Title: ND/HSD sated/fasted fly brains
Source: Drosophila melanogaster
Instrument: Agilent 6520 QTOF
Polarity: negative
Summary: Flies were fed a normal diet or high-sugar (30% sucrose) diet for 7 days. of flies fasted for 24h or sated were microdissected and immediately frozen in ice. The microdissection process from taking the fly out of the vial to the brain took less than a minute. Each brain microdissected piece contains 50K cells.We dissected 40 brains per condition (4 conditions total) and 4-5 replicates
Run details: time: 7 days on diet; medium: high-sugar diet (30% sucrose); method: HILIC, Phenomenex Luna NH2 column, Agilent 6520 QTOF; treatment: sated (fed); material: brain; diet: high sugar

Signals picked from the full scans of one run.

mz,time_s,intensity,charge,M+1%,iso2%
330.900,1174,1.1e3,-,-,-
481.989,1175,9.6e2,-,-,-
512.081,1175,9.5e2,-,-,-
134.974,1175,7.0e2,-,-,-
466.014,1176,1.6e3,-,-,-
459.049,1176,1.5e3,-,-,-
372.860,1176,1.2e3,-,-,-
114.928,1176,1.0e3,-,-,-
364.981,1178,8.0e2,-,-,-
272.873,1179,1.7e3,-,-,-
352.852,1179,8.2e2,-,-,-
274.900,1180,8.7e2,-,-,-
122.134,1180,8.0e2,-,-,-
166.137,1180,6.7e2,-,-,-
300.950,1181,1.0e3,-,-,-
356.857,1181,8.1e2,-,-,-
143.013,1182,1.1e3,-,-,-
278.918,1182,1.1e3,-,-,-
353.027,1183,1.6e3,-,-,-
390.863,1183,1.0e3,-,-,-
374.851,1183,8.1e2,-,-,-
134.929,1185,8.5e2,-,-,-
291.029,1186,9.3e2,-,-,-
434.815,1186,8.0e2,-,-,-
356.864,1186,7.4e2,-,-,-
175.948,1187,1.9e3,-,-,-
214.938,1189,1.4e3,-,-,-
256.896,1190,2.1e3,-,-,-
118.953,1190,1.1e3,-,-,-
434.819,1191,1.2e3,-,-,-
394.840,1191,1.0e3,-,-,-
376.848,1191,6.7e2,-,-,-
196.928,1193,1.8e3,-,-,-
334.874,1193,1.6e3,-,-,-
374.847,1193,1.5e3,-,-,-
274.896,1193,1.2e3,-,-,-
96.970,1193,1.1e3,-,-,-
212.906,1193,8.7e2,-,-,-
260.914,1193,8.7e2,-,-,-
253.923,1193,7.3e2,-,-,-
416.862,1194,9.8e2,-,-,-
257.920,1194,7.5e2,-,-,-
316.873,1194,7.3e2,-,-,-
296.874,1195,1.6e3,-,-,-
476.831,1195,1.6e3,1,32,-
432.825,1195,1.4e3,1,30,-
450.832,1195,1.3e3,-,-,-
352.856,1195,1.3e3,-,-,-
468.844,1195,1.2e3,-,-,-
956.975,1195,9.9e2,-,-,-
983.998,1195,6.4e2,-,-,-
338.890,1196,1.9e3,-,-,-
432.821,1196,1.4e3,1,29,-
398.852,1196,1.4e3,-,-,-
408.879,1196,1.3e3,-,-,-
486.855,1196,1.1e3,-,-,-
176.978,1196,9.9e2,-,-,-
329.031,1196,9.7e2,-,-,-
235.914,1196,9.6e2,-,-,-
313.891,1196,9.4e2,-,-,-
475.835,1196,6.4e2,-,-,-
335.895,1197,7.4e2,-,-,-
391.865,1197,6.7e2,-,-,-
396.860,1198,1.3e3,-,-,-
1041.034,1199,1.1e3,-,-,-
370.864,1200,7.7e2,-,-,-
350.853,1201,1.4e3,-,-,-
354.044,1204,1.5e3,-,-,-
468.843,1204,1.0e3,-,-,-
272.087,1204,9.2e2,-,-,-
160.880,1204,7.2e2,-,-,-
274.889,1206,1.1e3,-,-,-
212.909,1207,8.4e2,-,-,-
214.928,1208,8.5e2,-,-,-
604.067,1208,7.5e2,-,-,-
330.902,1209,1.9e3,-,-,-
430.835,1209,6.9e2,-,-,-
416.266,1209,6.4e2,-,-,-
408.877,1210,8.5e2,-,-,-
293.890,1210,7.8e2,-,-,-
255.234,1211,1.3e3,-,-,-
1002.922,1212,1.1e3,-,-,-
880.023,1213,1.7e3,1,21,-
1041.044,1213,1.6e3,-,-,-
370.868,1213,1.3e3,-,-,-
691.978,1213,1.1e3,-,-,-
141.017,1213,9.7e2,-,-,-
416.964,1213,9.6e2,-,-,-
1030.014,1213,9.3e2,-,-,-
374.857,1213,7.3e2,-,-,-
120.038,1213,6.7e2,-,-,-
122.966,1213,6.6e2,-,-,-
254.912,1214,1.0e3,-,-,-
314.892,1214,9.8e2,-,-,-
254.958,1215,1.0e3,-,-,-
176.983,1216,8.1e2,-,-,-
174.050,1216,7.9e2,-,-,-
198.956,1216,7.0e2,-,-,-
214.922,1217,8.8e2,-,-,-
554.128,1217,6.6e2,-,-,-
150.935,1218,1.2e3,-,-,-
428.838,1220,2.0e3,1,31,63
176.929,1220,1.3e3,-,-,-
996.011,1220,1.0e3,-,-,-
671.081,1220,8.4e2,-,-,-
235.917,1220,7.5e2,-,-,-
353.860,1220,7.0e2,-,-,-
155.062,1220,7.0e2,-,-,-
192.905,1221,1.9e3,-,-,-
181.013,1221,7.8e2,-,-,-
196.913,1222,1.5e3,-,-,-
500.840,1222,7.1e2,-,-,-
506.814,1223,8.5e2,-,-,-
175.950,1223,7.5e2,-,-,-
235.914,1224,6.5e2,-,-,-
152.931,1225,1.1e3,-,-,-
212.913,1225,7.9e2,-,-,-
353.856,1225,7.8e2,-,-,-
416.870,1225,6.7e2,-,-,-
176.974,1227,9.6e2,-,-,-
134.972,1227,7.6e2,-,-,-
313.892,1227,6.5e2,-,-,-
494.935,1228,8.9e2,1,35,-
236.909,1229,6.5e2,-,-,-
535.808,1230,8.8e2,-,-,-
358.879,1230,8.3e2,-,-,-
173.110,1230,6.9e2,-,-,-
314.898,1232,7.6e2,-,-,-
490.800,1232,6.5e2,-,-,-
337.039,1233,6.7e2,-,-,-
186.992,1234,1.1e3,-,-,-
338.052,1234,9.4e2,-,-,-
739.030,1234,8.3e2,-,-,-
675.090,1234,6.9e2,-,-,-
254.958,1234,6.8e2,-,-,-
384.032,1235,1.4e3,-,-,-
176.929,1235,1.3e3,-,-,-
401.993,1235,8.5e2,-,-,-
594.772,1235,7.8e2,-,-,-
518.004,1236,1.2e3,-,-,-
518.854,1236,9.5e2,-,-,-
440.027,1237,1.7e3,-,-,-
255.233,1237,1.2e3,-,-,-
114.927,1237,1.2e3,-,-,-
400.003,1237,9.8e2,-,-,-
254.911,1237,9.1e2,-,-,-
358.876,1237,6.6e2,-,-,-
595.982,1237,6.5e2,-,-,-
392.860,1240,7.0e2,-,-,-
656.793,1240,6.4e2,-,-,-
500.838,1241,8.7e2,-,-,-
374.853,1242,8.2e2,-,-,-
155.059,1242,7.3e2,-,-,-
416.955,1242,6.5e2,-,-,-
123.035,1243,1.1e3,-,-,-
364.893,1243,7.0e2,-,-,-
233.038,1244,6.4e2,-,-,-
176.978,1245,8.6e2,-,-,-
176.935,1246,1.3e3,-,-,-
176.046,1246,1.0e3,-,-,-
186.984,1246,8.0e2,-,-,-
155.062,1246,7.8e2,-,-,-
533.811,1246,7.7e2,-,-,-
552.815,1246,7.7e2,-,-,-
494.940,1247,8.7e2,-,-,-
416.961,1247,8.7e2,-,-,-
270.933,1247,7.8e2,-,-,-
176.932,1248,1.2e3,-,-,-
439.875,1248,8.0e2,-,-,-
372.859,1249,1.7e3,-,-,-
198.955,1249,7.9e2,-,-,-
150.938,1250,1.3e3,-,-,-
380.906,1250,9.4e2,-,-,-
519.854,1250,7.1e2,-,-,-
656.787,1250,6.6e2,-,-,-
94.981,1251,7.1e2,-,-,-
332.112,1252,6.7e2,-,-,-
1002.921,1253,1.1e3,-,-,-
594.779,1253,9.9e2,-,-,-
212.910,1253,9.8e2,-,-,-
283.266,1253,8.1e2,-,-,-
535.806,1254,1.2e3,-,-,-
275.092,1254,1.1e3,-,-,-
248.974,1255,1.0e3,-,-,-
181.015,1256,9.3e2,-,-,-
261.069,1256,7.3e2,-,-,-
314.891,1256,6.9e2,-,-,-
296.880,1256,6.6e2,-,-,-
176.043,1257,9.8e2,-,-,-
983.997,1257,6.7e2,-,-,-
416.869,1258,1.1e3,-,-,-
137.024,1258,7.7e2,-,-,-
415.875,1258,7.6e2,-,-,-
371.869,1258,7.6e2,-,-,-
208.068,1258,7.0e2,-,-,-
401.991,1259,9.7e2,-,-,-
380.901,1261,9.1e2,-,-,-
384.993,1262,1.6e3,-,-,-
658.949,1262,1.6e3,1,50,-
407.004,1262,1.4e3,-,-,-
